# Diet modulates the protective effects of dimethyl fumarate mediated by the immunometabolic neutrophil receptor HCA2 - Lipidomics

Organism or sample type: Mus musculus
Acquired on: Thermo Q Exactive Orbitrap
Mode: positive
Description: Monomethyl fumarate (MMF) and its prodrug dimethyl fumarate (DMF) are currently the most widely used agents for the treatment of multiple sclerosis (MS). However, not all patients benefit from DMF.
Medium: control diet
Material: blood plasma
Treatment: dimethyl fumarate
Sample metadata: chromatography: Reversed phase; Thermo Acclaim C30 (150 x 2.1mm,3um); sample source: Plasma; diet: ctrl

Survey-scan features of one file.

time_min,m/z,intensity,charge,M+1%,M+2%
15.21,612.608,9.3e5,1,50,-
15.21,646.613,8.9e5,1,48,-
15.21,900.651,7.2e5,1,46,-
15.21,914.662,5.7e5,1,59,-
15.21,1632.309,5.5e5,-,-,-
15.21,890.622,4.8e5,-,-,-
15.21,648.629,3.4e5,-,-,-
15.21,1149.590,3.3e5,-,-,-
15.21,959.642,2.4e5,-,-,-
15.21,818.607,2.0e5,-,-,-
15.26,832.583,4.4e5,1,54,-
15.26,1036.626,3.0e5,-,-,-
15.26,1217.825,2.8e5,1,59,-
15.31,1195.842,2.5e5,1,85,-
15.34,996.744,1.1e6,1,66,24
15.34,1018.727,1.9e5,-,-,-
15.39,758.607,5.9e6,1,49,11
15.39,529.462,3.9e6,1,37,8
15.39,671.523,2.9e6,1,44,10
15.39,617.588,2.1e6,1,39,9
15.39,666.568,1.9e6,1,42,8
15.39,780.589,1.6e6,1,46,-
15.39,569.455,1.2e6,1,36,-
15.39,802.572,9.6e5,1,48,-
15.39,545.457,7.0e5,1,54,15
15.39,473.399,5.7e5,1,32,-
15.39,806.617,4.1e5,1,58,-
15.39,870.558,4.0e5,1,51,-
15.39,555.582,3.9e5,1,38,-
15.39,938.547,3.4e5,1,53,-
15.39,687.497,2.9e5,1,48,-
15.39,1010.612,2.6e5,1,55,-
15.43,766.657,6.6e6,1,52,14
15.43,784.668,5.5e6,1,54,13
15.43,604.604,2.7e6,1,46,9
15.43,788.619,9.3e5,-,-,-
15.43,642.581,6.6e5,1,45,9
15.43,1590.312,4.6e5,1,96,56
15.43,586.593,4.6e5,1,39,-
15.43,874.633,3.6e5,1,61,-
